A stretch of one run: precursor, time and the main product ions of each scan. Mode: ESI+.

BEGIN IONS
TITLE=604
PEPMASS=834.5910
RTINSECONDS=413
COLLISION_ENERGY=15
84.0806 750
86.0960 673
120.0789 794
129.1021 854
136.0760 723
159.0893 635
358.1707 649
500.0315 623
517.9974 992
582.3256 779
599.1398 723
601.2844 666
609.1728 758
741.0449 999
741.3718 872
754.7623 786
793.7753 708
800.5518 949
END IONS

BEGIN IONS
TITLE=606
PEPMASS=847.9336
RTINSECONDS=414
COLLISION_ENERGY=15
84.0803 424
86.0967 572
113.9119 437
403.2668 548
796.8897 684
802.0060 654
803.8875 473
805.5674 747
809.4644 741
829.3284 594
832.6178 985
838.8728 480
839.1965 999
840.1920 477
841.5898 461
843.9514 522
846.0114 442
846.0476 549
END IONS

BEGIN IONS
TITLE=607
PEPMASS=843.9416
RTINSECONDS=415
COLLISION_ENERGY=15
70.0656 450
86.0974 536
129.1034 629
685.4767 559
715.1387 493
717.1450 517
758.6498 770
787.8537 464
790.2880 526
795.2319 535
805.3017 579
814.5230 777
816.1674 880
822.8703 713
823.0562 616
823.6390 999
830.7031 610
832.3364 451
END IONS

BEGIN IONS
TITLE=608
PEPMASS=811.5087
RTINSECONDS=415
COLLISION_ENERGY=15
84.0459 726
129.1037 463
396.6799 501
665.2176 742
701.3658 485
716.7646 839
742.5361 465
754.7432 919
757.1649 521
757.9504 766
758.1696 538
769.1703 453
789.7941 461
792.7407 561
795.2054 674
797.1283 999
807.7090 738
809.2061 646
END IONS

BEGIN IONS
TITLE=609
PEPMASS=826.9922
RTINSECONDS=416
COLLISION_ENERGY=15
70.0660 544
72.0812 672
84.0804 507
110.0721 710
149.9704 605
369.8898 838
677.6779 999
727.3186 770
742.4998 845
766.5513 841
767.2487 586
770.9447 853
780.0752 500
802.9033 552
806.8107 481
812.7216 559
824.7590 552
825.3348 683
END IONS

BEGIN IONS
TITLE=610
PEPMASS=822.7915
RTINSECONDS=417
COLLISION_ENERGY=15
84.0449 507
84.0807 759
110.0721 713
120.0794 511
129.1014 643
546.5731 731
749.0142 451
749.3853 512
760.4883 649
788.7783 518
804.6973 475
805.4521 524
805.6680 999
808.4904 539
810.4142 538
810.9350 579
814.5558 899
818.2939 619
END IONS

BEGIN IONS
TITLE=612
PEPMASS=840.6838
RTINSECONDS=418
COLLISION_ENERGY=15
56.0177 525
57.9058 426
62.9371 744
98.1088 517
100.1050 585
200.8548 533
714.3735 442
771.9418 421
772.1165 487
796.3770 804
797.2119 901
802.5132 608
822.9562 412
826.0181 999
830.5026 867
833.2676 417
836.4587 467
837.3699 801
END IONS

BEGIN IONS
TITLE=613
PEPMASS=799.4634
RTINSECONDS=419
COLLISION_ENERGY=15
84.0805 258
110.0711 188
129.1024 249
136.0752 173
233.2558 265
729.4409 386
729.5521 224
747.1251 155
749.2653 277
755.2298 155
758.9752 180
767.2533 233
778.3364 255
783.6613 197
788.0479 147
796.6362 237
797.9229 288
799.4650 999
END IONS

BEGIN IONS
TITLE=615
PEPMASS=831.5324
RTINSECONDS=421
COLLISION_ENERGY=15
84.0802 711
101.0715 749
110.0740 567
111.0894 567
130.0681 714
167.0797 615
447.7363 634
616.9509 701
658.6095 691
721.7469 663
735.3510 855
739.8847 845
780.1714 730
786.7482 701
793.2790 659
800.8267 816
814.7220 567
825.4138 999
END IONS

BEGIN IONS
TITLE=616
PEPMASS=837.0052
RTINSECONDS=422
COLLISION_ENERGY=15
72.0820 376
84.0802 633
86.0965 999
120.0794 409
129.1010 960
136.0765 376
413.4998 409
563.9673 383
606.1867 614
618.8144 620
683.3706 376
721.1909 429
725.9160 402
777.7140 745
786.2028 495
787.3875 468
827.9289 554
828.4605 475
END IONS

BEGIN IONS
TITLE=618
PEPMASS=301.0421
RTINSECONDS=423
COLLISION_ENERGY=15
50.9438 439
50.9488 339
53.0118 774
57.0414 660
58.9924 369
60.9850 375
62.0409 663
89.0215 999
96.9941 355
103.0040 879
112.0010 486
115.0156 359
137.9323 488
168.9459 519
249.1111 463
255.1741 549
258.9792 305
301.0440 558
END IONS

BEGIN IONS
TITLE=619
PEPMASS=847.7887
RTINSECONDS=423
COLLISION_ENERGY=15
84.0809 668
86.0966 646
129.1031 999
672.2045 610
741.8838 506
744.3666 524
749.7342 487
792.8474 788
793.8806 533
805.3970 484
819.2643 867
821.6587 653
822.0846 540
827.9606 536
828.2230 840
837.5036 503
837.9242 601
844.9450 708
END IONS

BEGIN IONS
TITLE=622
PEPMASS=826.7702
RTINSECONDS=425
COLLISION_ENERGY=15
110.0715 681
129.1032 466
159.0917 698
273.3327 789
630.1367 522
633.4965 528
669.3535 474
714.5734 568
718.9277 403
766.6444 488
777.9985 414
806.7103 443
807.5316 999
808.0211 772
811.3917 449
816.6241 426
818.4042 829
822.8180 562
END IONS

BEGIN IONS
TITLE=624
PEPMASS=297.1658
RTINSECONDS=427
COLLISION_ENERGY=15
50.0516 199
54.0287 119
54.9281 133
56.0063 293
57.9056 116
71.9716 127
75.8844 114
84.9906 97
87.1003 154
91.9492 91
95.8998 89
125.9177 255
139.0252 119
193.1400 100
197.2196 84
223.0657 194
238.1660 180
297.1653 999
END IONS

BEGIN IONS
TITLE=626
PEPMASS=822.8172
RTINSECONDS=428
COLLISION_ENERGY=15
84.0819 533
129.1040 415
238.2224 521
644.3078 496
710.3182 452
729.4229 613
731.9612 442
735.0480 481
751.3973 999
771.7453 938
784.4205 420
792.0475 445
799.9339 821
802.3980 409
806.0405 640
817.3171 402
819.0609 485
820.0104 966
END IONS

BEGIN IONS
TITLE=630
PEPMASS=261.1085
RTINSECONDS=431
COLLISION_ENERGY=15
51.0296 283
53.9933 295
60.0177 631
60.9275 491
71.0109 356
72.8815 365
73.0098 318
76.0514 399
83.0923 686
122.1596 584
134.0573 555
141.1662 324
156.1901 999
166.2089 485
174.0734 315
195.0636 570
204.9921 383
223.2704 409
END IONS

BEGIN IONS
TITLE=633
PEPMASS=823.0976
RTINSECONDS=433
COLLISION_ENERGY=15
70.0663 285
86.9082 999
129.0994 222
136.0731 258
587.8062 273
635.4926 350
705.3408 240
747.9930 237
777.7272 406
793.6257 255
799.0035 558
799.3464 344
800.4177 288
806.9553 258
807.5787 510
809.2960 373
813.8121 729
817.0728 296
END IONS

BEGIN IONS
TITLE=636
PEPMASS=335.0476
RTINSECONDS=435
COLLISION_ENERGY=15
50.8947 598
52.0046 921
53.0278 405
57.0414 581
65.0506 428
68.9732 990
73.9768 735
74.0093 333
82.9002 366
84.0145 539
89.9345 604
105.0907 999
129.9526 323
145.8341 461
163.9253 451
164.8550 343
254.0884 326
332.9618 588
END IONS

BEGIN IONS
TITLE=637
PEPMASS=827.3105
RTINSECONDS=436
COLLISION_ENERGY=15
110.0727 604
183.1149 596
204.9324 881
344.9587 831
362.3722 999
382.0773 772
408.1823 781
526.7395 747
584.3970 596
636.5553 915
652.6579 839
680.9677 638
681.3099 588
690.4599 982
706.0023 865
774.5325 739
812.9059 764
814.9974 991
END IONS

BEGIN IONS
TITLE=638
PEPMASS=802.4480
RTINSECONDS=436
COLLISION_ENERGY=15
129.1020 514
173.9712 356
253.1229 602
493.2917 368
542.2410 362
612.0272 380
629.2977 403
647.8707 345
684.5400 596
685.0769 321
693.8745 508
728.2153 421
732.8210 345
742.5546 502
743.3917 532
747.7878 485
778.3919 356
798.4396 999
END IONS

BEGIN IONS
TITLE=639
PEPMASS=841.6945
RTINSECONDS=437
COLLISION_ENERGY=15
177.8611 999
235.1254 533
445.2550 333
658.3630 433
661.3519 255
675.1226 246
683.5450 251
750.9248 716
753.8629 383
781.7672 666
783.3779 374
785.5167 351
788.4242 493
801.2493 296
819.0851 369
821.1209 520
833.4459 333
833.4783 511
END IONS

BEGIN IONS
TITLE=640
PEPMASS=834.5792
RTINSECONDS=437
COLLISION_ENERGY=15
110.0723 363
137.9244 702
155.0958 509
596.0489 327
644.8105 460
646.3638 515
661.6949 684
667.7410 787
726.3820 654
726.5765 424
734.1485 321
754.6127 375
778.5684 999
788.4565 351
793.8610 381
813.9243 466
830.2393 648
831.1211 593
END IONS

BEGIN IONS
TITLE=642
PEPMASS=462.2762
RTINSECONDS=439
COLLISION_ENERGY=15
52.0161 50
60.0147 40
77.8747 36
79.9520 38
85.9484 35
91.0093 34
92.9606 31
123.0550 37
126.0225 48
133.9550 35
138.8749 36
142.8691 28
146.9430 43
152.8105 55
177.9807 59
198.9962 33
330.3260 80
462.2784 999
END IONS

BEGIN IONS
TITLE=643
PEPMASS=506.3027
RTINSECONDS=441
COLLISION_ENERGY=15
87.0613 8
89.0610 8
102.0788 8
157.0257 7
173.0672 9
295.1534 9
397.1723 9
435.7280 7
447.1826 8
448.6695 10
457.2706 10
468.7820 7
477.7441 10
485.6780 11
489.4147 15
491.7462 8
493.2278 7
506.3032 999
END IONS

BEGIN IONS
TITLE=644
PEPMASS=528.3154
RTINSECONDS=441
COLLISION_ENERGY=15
146.0041 13
153.0286 10
181.0544 9
199.0929 8
217.1026 12
296.1394 8
298.7614 8
326.9664 8
363.2006 8
365.7658 8
397.1915 11
411.0196 10
438.9002 14
468.6721 12
482.9937 8
487.2975 9
504.7076 10
528.3172 999
END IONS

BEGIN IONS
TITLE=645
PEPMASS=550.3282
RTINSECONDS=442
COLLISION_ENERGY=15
217.9846 10
253.7642 93
316.9618 12
368.1531 9
399.3271 12
417.7993 8
430.3693 10
431.2154 11
438.2404 9
453.7382 11
500.2083 38
509.1520 9
520.2953 8
536.2352 13
542.3171 17
543.3176 17
543.3339 15
550.3284 999
END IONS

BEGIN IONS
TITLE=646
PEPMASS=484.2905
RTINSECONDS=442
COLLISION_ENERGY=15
111.0433 18
118.0790 30
207.8466 13
269.1551 25
326.7997 19
341.1257 13
346.7949 22
347.1667 17
350.7554 13
363.8382 17
365.1391 16
390.7525 12
424.2532 14
440.2790 11
441.2515 14
443.0359 20
482.0387 15
484.2904 999
END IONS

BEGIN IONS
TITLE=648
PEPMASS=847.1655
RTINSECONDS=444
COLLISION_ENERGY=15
52.9043 229
86.0978 334
97.0462 629
118.9825 285
142.1104 420
683.5684 339
747.0191 326
757.7013 283
788.1204 355
807.2414 252
818.3563 736
825.4354 246
827.6379 833
829.3354 231
833.0340 999
836.0044 821
843.4498 500
845.3393 366
END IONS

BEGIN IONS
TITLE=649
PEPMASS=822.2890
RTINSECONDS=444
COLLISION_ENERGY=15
235.1031 237
243.1349 999
259.7709 877
611.9407 200
651.8258 247
692.3442 200
698.3842 260
726.8802 239
743.2747 409
761.2171 258
765.0304 531
766.8757 193
777.4104 258
794.7755 187
796.5325 278
798.6160 203
807.3391 609
811.1808 307
END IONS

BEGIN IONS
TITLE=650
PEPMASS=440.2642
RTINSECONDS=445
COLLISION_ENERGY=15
79.0534 93
81.0619 106
91.0551 80
125.0975 122
183.1169 202
213.1153 96
221.1509 88
226.0995 127
240.0610 114
257.1712 182
257.1783 133
301.1194 158
364.9381 83
378.3936 104
399.1663 145
431.1497 169
432.7986 192
440.2683 999
END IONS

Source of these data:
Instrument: Waters SYNAPT G2-S
